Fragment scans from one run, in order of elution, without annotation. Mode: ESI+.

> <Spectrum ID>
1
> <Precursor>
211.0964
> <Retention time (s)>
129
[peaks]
149.062,"1.000"
105.034,"0.557"
109.067,"0.313"
105.020,"0.289"
140.046,"0.272"
151.074,"0.268"
99.027,"0.252"
99.042,"0.244"
197.076,"0.215"
195.056,"0.203"
129.132,"0.179"
150.068,"0.179"
163.032,"0.094"
193.158,"0.094"

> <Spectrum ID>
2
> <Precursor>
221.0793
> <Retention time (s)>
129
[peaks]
167.071,"1.000"
203.126,"0.929"
205.025,"0.915"
163.075,"0.746"
123.044,"0.648"
125.061,"0.521"

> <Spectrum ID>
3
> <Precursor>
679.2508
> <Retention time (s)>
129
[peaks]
365.137,"1.000"
337.105,"0.505"
366.139,"0.148"
338.108,"0.134"
367.135,"0.038"
338.067,"0.025"
368.155,"0.021"
318.810,"0.017"
600.154,"0.015"
339.110,"0.015"
363.037,"0.015"
304.983,"0.014"
335.084,"0.013"
202.907,"0.012"
337.948,"0.012"
509.259,"0.012"
303.089,"0.011"
382.025,"0.011"
339.224,"0.010"

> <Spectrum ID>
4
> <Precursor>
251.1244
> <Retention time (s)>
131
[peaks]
251.122,"1.000"
189.054,"0.054"
235.130,"0.053"
232.106,"0.050"
211.068,"0.044"
95.086,"0.020"

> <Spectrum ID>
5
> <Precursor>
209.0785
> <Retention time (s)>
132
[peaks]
99.041,"1.000"
165.151,"0.986"
149.063,"0.972"
105.032,"0.930"
194.018,"0.873"
153.096,"0.761"
116.001,"0.732"
149.037,"0.676"
194.069,"0.648"
191.075,"0.634"
151.080,"0.493"

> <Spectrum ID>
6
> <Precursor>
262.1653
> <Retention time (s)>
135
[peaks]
262.167,"1.000"
184.129,"0.246"
235.052,"0.146"
234.152,"0.140"
200.164,"0.136"
198.146,"0.132"
145.018,"0.123"
223.048,"0.121"
195.051,"0.117"
184.052,"0.108"
183.067,"0.104"
175.105,"0.102"
185.137,"0.102"
109.105,"0.093"
117.056,"0.091"
161.128,"0.091"
244.157,"0.091"
95.080,"0.087"
229.120,"0.085"
202.142,"0.081"
219.071,"0.076"
153.050,"0.074"
163.117,"0.066"
203.126,"0.064"
226.141,"0.051"
153.075,"0.032"

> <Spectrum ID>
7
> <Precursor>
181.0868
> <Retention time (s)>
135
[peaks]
163.079,"1.000"
165.092,"0.615"
165.059,"0.384"
121.060,"0.308"
99.048,"0.269"

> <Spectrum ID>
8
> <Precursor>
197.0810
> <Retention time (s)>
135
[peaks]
197.078,"1.000"
155.067,"0.262"
95.051,"0.197"
179.075,"0.184"
151.071,"0.170"
182.074,"0.135"
165.062,"0.132"
105.029,"0.127"
168.062,"0.116"
151.040,"0.105"
121.055,"0.103"
180.055,"0.100"

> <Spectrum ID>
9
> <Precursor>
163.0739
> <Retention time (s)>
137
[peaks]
105.035,"1.000"
104.000,"0.833"
106.043,"0.774"
105.021,"0.714"
119.090,"0.583"

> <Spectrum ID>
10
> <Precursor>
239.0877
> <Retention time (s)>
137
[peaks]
239.089,"1.000"
163.077,"0.346"
109.100,"0.257"
105.030,"0.246"
173.118,"0.222"
85.104,"0.157"
104.071,"0.157"
217.012,"0.151"
111.114,"0.148"
139.112,"0.130"
225.014,"0.130"
209.084,"0.109"
183.108,"0.101"
205.091,"0.101"

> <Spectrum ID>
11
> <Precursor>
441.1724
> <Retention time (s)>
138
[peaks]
441.170,"1.000"
185.044,"0.145"
139.027,"0.102"
233.085,"0.096"
365.130,"0.078"
201.033,"0.074"
370.197,"0.073"
164.075,"0.066"
207.101,"0.060"
259.077,"0.060"
173.808,"0.057"
205.014,"0.057"
244.062,"0.057"
269.136,"0.057"
305.096,"0.056"
219.031,"0.055"
277.105,"0.055"
279.149,"0.054"
179.016,"0.051"
407.072,"0.051"
211.095,"0.049"
181.023,"0.048"
253.075,"0.048"
261.019,"0.046"
233.060,"0.043"
181.086,"0.042"
439.143,"0.038"
407.199,"0.035"

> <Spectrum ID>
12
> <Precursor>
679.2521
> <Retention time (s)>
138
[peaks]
365.135,"1.000"
337.102,"0.661"
366.138,"0.226"
338.104,"0.087"
367.131,"0.044"
366.079,"0.037"
337.016,"0.022"
315.107,"0.019"
368.100,"0.017"
278.028,"0.016"
317.139,"0.016"
474.073,"0.015"
367.084,"0.015"
398.154,"0.015"
229.128,"0.014"
451.153,"0.014"
163.075,"0.014"
216.997,"0.013"
506.303,"0.013"
159.003,"0.012"
389.100,"0.012"
339.134,"0.012"
364.954,"0.011"
559.059,"0.011"
632.144,"0.011"
299.092,"0.011"
416.081,"0.010"
199.128,"0.010"

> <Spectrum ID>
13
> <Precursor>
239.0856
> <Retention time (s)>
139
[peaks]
239.085,"1.000"
163.071,"0.223"
223.145,"0.120"
107.039,"0.113"
199.070,"0.111"
151.045,"0.086"
105.033,"0.083"
137.080,"0.064"
237.170,"0.036"

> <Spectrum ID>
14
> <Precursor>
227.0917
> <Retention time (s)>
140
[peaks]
181.051,"1.000"
140.054,"0.582"
99.048,"0.401"
208.132,"0.395"
163.070,"0.356"
169.084,"0.350"
108.053,"0.333"
182.051,"0.333"
211.099,"0.328"
151.072,"0.316"
191.109,"0.311"
209.090,"0.311"
155.044,"0.299"
109.057,"0.294"
123.083,"0.288"
196.046,"0.277"
140.036,"0.265"
124.122,"0.260"
155.061,"0.260"
162.991,"0.226"
181.016,"0.220"
149.062,"0.215"
167.078,"0.215"
192.067,"0.192"
189.070,"0.169"
211.047,"0.130"
219.034,"0.124"
109.074,"0.096"

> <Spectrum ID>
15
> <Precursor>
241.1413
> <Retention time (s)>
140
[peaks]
241.141,"1.000"
165.058,"0.074"
225.156,"0.058"
170.084,"0.052"
224.164,"0.049"
177.026,"0.046"
223.138,"0.046"
225.118,"0.045"
112.053,"0.043"
164.084,"0.043"
224.139,"0.038"
143.094,"0.037"
151.082,"0.030"
195.082,"0.029"
195.112,"0.028"
207.071,"0.024"
137.108,"0.018"
167.051,"0.015"

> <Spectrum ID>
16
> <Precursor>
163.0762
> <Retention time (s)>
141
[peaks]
163.078,"1.000"
105.037,"0.441"
104.996,"0.157"
95.052,"0.130"
109.102,"0.119"

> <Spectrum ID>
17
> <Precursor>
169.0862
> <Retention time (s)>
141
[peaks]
169.083,"1.000"
123.077,"0.353"
145.006,"0.160"
123.114,"0.094"
93.074,"0.092"
95.074,"0.092"
95.090,"0.075"
124.089,"0.075"
151.114,"0.073"
151.072,"0.055"

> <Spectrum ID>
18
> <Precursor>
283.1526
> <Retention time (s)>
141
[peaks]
283.153,"1.000"
281.133,"0.247"
265.240,"0.223"
160.066,"0.162"
167.141,"0.154"
264.182,"0.154"
109.102,"0.146"
185.066,"0.146"
275.080,"0.132"
179.145,"0.130"
185.117,"0.128"
233.053,"0.128"
205.086,"0.126"
261.060,"0.126"
264.247,"0.125"
241.018,"0.123"
151.078,"0.111"
163.086,"0.111"
208.031,"0.109"
265.100,"0.109"
267.083,"0.107"
181.154,"0.105"
249.156,"0.103"
235.096,"0.101"
265.121,"0.099"
265.141,"0.097"
199.100,"0.095"
193.057,"0.093"

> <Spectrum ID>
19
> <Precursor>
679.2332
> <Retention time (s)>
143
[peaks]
365.134,"1.000"
337.104,"0.483"
366.136,"0.234"
338.101,"0.057"
365.036,"0.030"
367.133,"0.027"
337.030,"0.026"
430.083,"0.022"
366.032,"0.022"
363.118,"0.021"
475.179,"0.021"
283.075,"0.020"
336.996,"0.020"
410.178,"0.020"
451.113,"0.020"
305.043,"0.019"
369.073,"0.019"
409.182,"0.019"
240.117,"0.018"
279.165,"0.018"
339.170,"0.017"
431.067,"0.017"
491.116,"0.017"
203.104,"0.016"
335.127,"0.016"
299.990,"0.015"
475.076,"0.015"
237.068,"0.015"

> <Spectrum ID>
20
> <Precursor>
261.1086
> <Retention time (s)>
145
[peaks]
243.124,"1.000"
225.123,"0.209"
244.136,"0.198"
181.071,"0.196"
195.099,"0.179"
222.087,"0.165"
201.128,"0.163"
245.144,"0.160"
185.078,"0.157"
141.095,"0.151"
208.085,"0.149"
199.058,"0.143"
171.086,"0.132"
218.077,"0.132"
215.125,"0.113"
97.028,"0.105"
160.087,"0.105"
199.098,"0.102"
189.103,"0.055"
169.083,"0.050"
218.149,"0.041"

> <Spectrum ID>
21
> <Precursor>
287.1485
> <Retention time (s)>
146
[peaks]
213.110,"1.000"
195.104,"0.790"
167.070,"0.445"
163.080,"0.281"
214.116,"0.209"
126.056,"0.194"
196.106,"0.193"
242.180,"0.137"
229.126,"0.110"
164.079,"0.106"
164.044,"0.102"
220.145,"0.100"
242.159,"0.100"
141.102,"0.097"
233.118,"0.094"
135.081,"0.093"
168.080,"0.093"
224.154,"0.091"
225.170,"0.091"
95.052,"0.088"
181.096,"0.085"
269.072,"0.082"
268.196,"0.081"
245.071,"0.078"
102.052,"0.077"
173.059,"0.075"
193.044,"0.075"
211.057,"0.075"

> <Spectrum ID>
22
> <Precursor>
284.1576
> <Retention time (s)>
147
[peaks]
284.154,"1.000"
265.143,"0.728"
267.118,"0.375"
196.110,"0.295"
265.262,"0.295"
124.116,"0.246"
187.075,"0.227"
195.107,"0.208"
175.063,"0.205"
253.060,"0.205"
171.125,"0.193"
265.226,"0.193"
207.140,"0.186"
231.181,"0.178"
248.252,"0.174"
153.137,"0.167"
233.105,"0.163"
149.097,"0.159"
185.163,"0.155"
220.089,"0.155"
247.252,"0.155"
115.072,"0.140"
214.099,"0.136"
169.087,"0.129"
163.091,"0.080"
172.932,"0.064"
139.103,"0.049"

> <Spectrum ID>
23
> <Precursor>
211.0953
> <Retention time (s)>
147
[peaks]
211.092,"1.000"
149.057,"0.188"
105.034,"0.153"
151.104,"0.122"
169.081,"0.120"
79.057,"0.118"
149.037,"0.097"
155.109,"0.094"
125.097,"0.092"
160.984,"0.090"
187.022,"0.089"
193.068,"0.087"
193.123,"0.082"
137.062,"0.080"
192.020,"0.071"
194.091,"0.069"
193.090,"0.068"
195.098,"0.068"
159.028,"0.056"

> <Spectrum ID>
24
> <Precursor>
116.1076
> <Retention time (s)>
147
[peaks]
116.110,"1.000"
116.088,"0.310"
115.080,"0.120"
116.350,"0.035"

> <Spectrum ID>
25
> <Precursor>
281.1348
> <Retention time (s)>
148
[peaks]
281.135,"1.000"
247.234,"0.115"
279.078,"0.115"
265.123,"0.112"
279.108,"0.107"
135.114,"0.103"
209.187,"0.099"
181.157,"0.082"
268.070,"0.082"
171.032,"0.081"
119.067,"0.077"
219.015,"0.075"
247.254,"0.074"
245.118,"0.070"
244.127,"0.068"
265.247,"0.064"
143.066,"0.062"
265.217,"0.058"
107.082,"0.055"
222.121,"0.055"
243.136,"0.053"
263.218,"0.048"
227.188,"0.047"
108.046,"0.045"
205.108,"0.045"
234.116,"0.044"
157.116,"0.034"
205.012,"0.034"

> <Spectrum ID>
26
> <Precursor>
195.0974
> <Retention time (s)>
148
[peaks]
195.101,"1.000"
177.096,"0.406"
177.075,"0.400"
95.092,"0.333"
179.111,"0.333"
166.090,"0.321"
109.028,"0.315"
123.079,"0.309"
137.069,"0.297"
148.077,"0.261"
172.953,"0.242"
160.103,"0.230"
191.932,"0.109"

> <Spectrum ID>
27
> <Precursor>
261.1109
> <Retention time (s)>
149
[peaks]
175.088,"1.000"
174.059,"0.708"
189.099,"0.667"
209.131,"0.667"
225.126,"0.667"
201.112,"0.614"
195.065,"0.604"
217.036,"0.593"
105.038,"0.573"
207.862,"0.573"
139.074,"0.562"
245.134,"0.531"
153.099,"0.521"
227.120,"0.521"
181.157,"0.511"
178.987,"0.500"
159.000,"0.489"
237.114,"0.458"
244.142,"0.458"
224.108,"0.427"
90.970,"0.364"
173.081,"0.115"

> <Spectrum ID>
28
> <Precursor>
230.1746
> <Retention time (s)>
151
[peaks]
184.173,"1.000"
99.022,"0.215"
211.123,"0.210"
185.174,"0.196"
91.058,"0.173"
153.016,"0.134"
194.153,"0.122"
142.093,"0.118"
166.165,"0.113"
129.088,"0.106"
175.096,"0.104"
183.112,"0.099"
212.156,"0.099"
123.084,"0.085"
223.069,"0.085"
93.067,"0.083"
212.097,"0.079"
211.076,"0.076"
164.955,"0.072"
165.148,"0.044"

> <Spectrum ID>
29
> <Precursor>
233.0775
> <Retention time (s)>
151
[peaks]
233.081,"1.000"
214.139,"0.055"
189.050,"0.050"
153.103,"0.042"
174.027,"0.041"
181.120,"0.041"
197.018,"0.037"
119.088,"0.035"
172.080,"0.035"
204.059,"0.030"
217.133,"0.029"
181.096,"0.028"
215.138,"0.028"
175.079,"0.027"
129.113,"0.026"
184.168,"0.021"
99.046,"0.019"
218.184,"0.017"
215.107,"0.015"

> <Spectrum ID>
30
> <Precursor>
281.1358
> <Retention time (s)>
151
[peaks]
281.137,"1.000"
265.127,"0.241"
265.149,"0.225"
150.023,"0.166"
111.080,"0.162"
123.107,"0.148"
265.244,"0.139"
259.081,"0.133"
93.057,"0.129"
165.125,"0.127"
265.179,"0.127"
246.230,"0.119"
238.180,"0.112"
223.169,"0.110"
111.119,"0.096"
191.181,"0.087"
196.098,"0.087"
279.114,"0.087"
186.151,"0.083"
263.122,"0.083"
191.108,"0.079"
261.100,"0.079"
193.096,"0.077"
214.117,"0.077"
232.029,"0.077"
185.158,"0.075"
205.093,"0.075"
279.183,"0.073"

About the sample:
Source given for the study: environmental samples
MS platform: maXis
Setting: semi-arid steppe facility
Treatment: cadaver decomposition
Material: soil swab near human cadaver
Method: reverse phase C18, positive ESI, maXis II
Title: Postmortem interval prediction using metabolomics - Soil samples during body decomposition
